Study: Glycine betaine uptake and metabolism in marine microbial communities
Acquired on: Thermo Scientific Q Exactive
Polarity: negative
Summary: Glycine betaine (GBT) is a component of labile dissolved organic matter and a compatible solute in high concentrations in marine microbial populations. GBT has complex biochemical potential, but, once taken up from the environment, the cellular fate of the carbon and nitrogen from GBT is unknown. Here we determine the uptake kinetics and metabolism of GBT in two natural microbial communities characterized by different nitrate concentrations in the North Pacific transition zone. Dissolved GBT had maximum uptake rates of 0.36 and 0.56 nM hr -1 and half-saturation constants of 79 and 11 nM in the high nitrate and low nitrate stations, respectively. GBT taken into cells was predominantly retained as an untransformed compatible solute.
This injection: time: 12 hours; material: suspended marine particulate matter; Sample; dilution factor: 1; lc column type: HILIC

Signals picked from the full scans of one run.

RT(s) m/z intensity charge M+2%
509 246.9299 2.2e5 - -
509 228.9319 1.5e5 - -
509 107.0240 1.0e5 - -
510 61.0043 2.3e5 - -
510 112.9846 1.1e5 - -
510 146.0238 9.9e4 - -
510 136.0395 9.7e4 - -
510 138.0189 8.5e4 - -
510 284.2681 1.3e5 - -
510 76.9902 1.1e5 - -
510 238.9488 9.6e4 - -
511 180.9575 2.5e5 - -
511 156.9424 1.2e5 - -
511 87.0077 1.0e5 - -
512 116.9275 5.5e5 - -
512 68.0131 2.0e5 - -
512 162.9593 2.0e5 - -
512 125.8990 1.7e5 - -
512 348.8698 1.5e5 - -
512 132.9834 1.2e5 - -
513 123.9010 3.9e5 - -
513 103.9978 1.6e5 - -
516 346.8724 2.6e5 - -
516 138.8744 1.3e5 - -
516 61.9912 1.3e5 - -
516 215.7813 1.1e5 - -
517 61.0167 2.8e5 - -
517 61.0060 2.3e5 - -
517 193.0502 1.0e5 - -
518 92.0494 1.3e5 - -
519 61.0038 2.5e5 - -
519 61.0104 1.3e5 - -
521 171.8308 5.4e5 - -
521 114.9352 2.7e5 - -
521 60.9794 1.7e5 - -
522 131.0354 5.6e5 - -
522 68.0130 5.2e5 - -
522 157.0512 5.1e5 - -
522 136.0507 5.0e5 - -
522 171.0670 4.8e5 - -
522 130.0401 4.8e5 - -
522 121.0510 4.7e5 - -
522 82.0399 4.6e5 - -
522 163.0618 4.5e5 - -
522 122.0350 4.0e5 - -
522 107.0240 3.9e5 - -
522 134.0351 3.9e5 - -
522 159.0669 3.9e5 - -
522 105.0447 3.8e5 - -
522 186.0780 3.8e5 - -
522 82.0287 3.8e5 - -
522 118.0401 3.7e5 - -
522 133.0510 3.6e5 - -
522 123.0554 3.4e5 - -
522 150.0665 3.3e5 - -
522 147.0668 3.2e5 - -
522 98.0236 3.0e5 - -
522 111.0553 2.9e5 - -
522 110.0349 2.6e5 - -
522 95.0240 2.4e5 - -
522 173.0825 1.8e5 - -
522 114.0186 1.6e5 - -
522 172.8298 1.6e5 - -
522 119.9459 1.4e5 - -
522 96.0080 1.2e5 - -
523 81.0446 2.6e5 - -
523 173.8282 1.6e5 - -
523 189.0157 1.1e5 - -
524 60.9669 4.2e5 - -
524 138.0188 8.3e4 - -
525 150.8858 1.7e5 - -
525 306.9311 1.6e5 - -
526 150.0413 2.5e5 - -
527 170.8326 3.3e5 - -
527 168.8356 2.1e5 - -
528 381.9664 9.6e4 - -
529 304.9338 1.6e5 - -
529 136.0123 1.2e5 - -
529 231.1238 9.8e4 - -
529 117.0184 7.3e4 - -
531 151.0253 2.6e5 - -
531 137.8910 1.1e5 - -
532 174.8604 1.8e5 - -
532 152.8829 1.7e5 - -
532 208.0613 9.7e4 - -
532 260.7872 7.8e4 - -
533 135.8939 3.6e5 - -
533 175.0620 2.7e5 - -
533 182.9296 2.6e5 - -
533 132.8992 2.1e5 - -
533 257.9393 1.8e5 - -
533 156.9112 1.6e5 - -
533 60.9734 1.5e5 - -
533 74.9607 1.2e5 - -
533 182.8611 1.1e5 - -
533 157.0116 8.2e4 - -
533 114.0186 8.1e4 - -
533 129.0912 7.3e4 - -
534 60.8696 5.0e5 - -
534 136.0507 4.3e5 - -
